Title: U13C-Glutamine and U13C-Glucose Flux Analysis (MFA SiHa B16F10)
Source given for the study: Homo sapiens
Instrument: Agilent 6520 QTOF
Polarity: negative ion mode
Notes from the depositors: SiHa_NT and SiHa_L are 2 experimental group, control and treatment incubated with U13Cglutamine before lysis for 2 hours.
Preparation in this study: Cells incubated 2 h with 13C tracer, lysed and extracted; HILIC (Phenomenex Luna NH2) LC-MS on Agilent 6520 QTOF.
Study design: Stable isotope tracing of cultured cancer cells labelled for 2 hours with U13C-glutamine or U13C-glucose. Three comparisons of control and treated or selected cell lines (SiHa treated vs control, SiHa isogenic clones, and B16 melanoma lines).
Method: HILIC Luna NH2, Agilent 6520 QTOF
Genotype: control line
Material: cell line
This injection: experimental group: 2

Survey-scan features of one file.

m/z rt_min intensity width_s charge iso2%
209.067 0.17 1.0e3 8 - -
474.840 0.37 1.0e3 51 - -
465.164 0.42 1.3e3 6 - -
291.098 0.42 1.0e3 10 - -
338.896 0.43 1.5e3 91 - -
120.038 0.48 3.2e3 11 - -
691.976 0.48 2.3e3 4 - -
261.060 0.48 2.1e3 13 - -
237.091 0.48 1.8e3 7 - -
1033.989 0.48 1.5e3 4 - -
119.136 0.48 1.5e3 5 - -
1031.982 0.48 1.4e3 7 - -
134.971 0.52 1.2e3 13 - -
233.922 0.52 1.2e3 11 - -
272.101 0.53 1.0e3 8 - -
253.017 0.55 2.0e3 81 - -
263.010 0.57 2.2e3 16 - -
235.179 0.57 1.1e3 8 - -
234.923 0.57 1.1e3 23 - -
227.203 0.58 1.5e3 15 - -
254.903 0.65 1.0e3 7 - -
465.161 0.67 1.7e3 21 - -
289.060 0.68 2.5e3 62 - -
272.100 0.70 1.1e3 6 - -
234.921 0.70 1.0e3 24 - -
291.099 0.72 1.1e3 35 - -
288.909 0.78 1.1e3 43 - -
325.030 0.85 1.8e3 38 - -
235.181 0.85 1.1e3 23 - -
272.103 0.87 1.2e3 6 - -
261.056 0.90 1.3e3 50 - -
286.101 0.90 1.1e3 16 - -
263.011 0.93 2.2e3 11 - -
249.031 0.95 2.3e3 22 - -
257.923 0.97 1.0e3 27 - -
285.045 0.98 1.8e3 94 - -
211.077 1.00 2.3e3 63 - -
327.028 1.07 1.2e3 25 - -
233.046 1.08 2.0e3 77 - -
209.068 1.08 1.1e3 15 - -
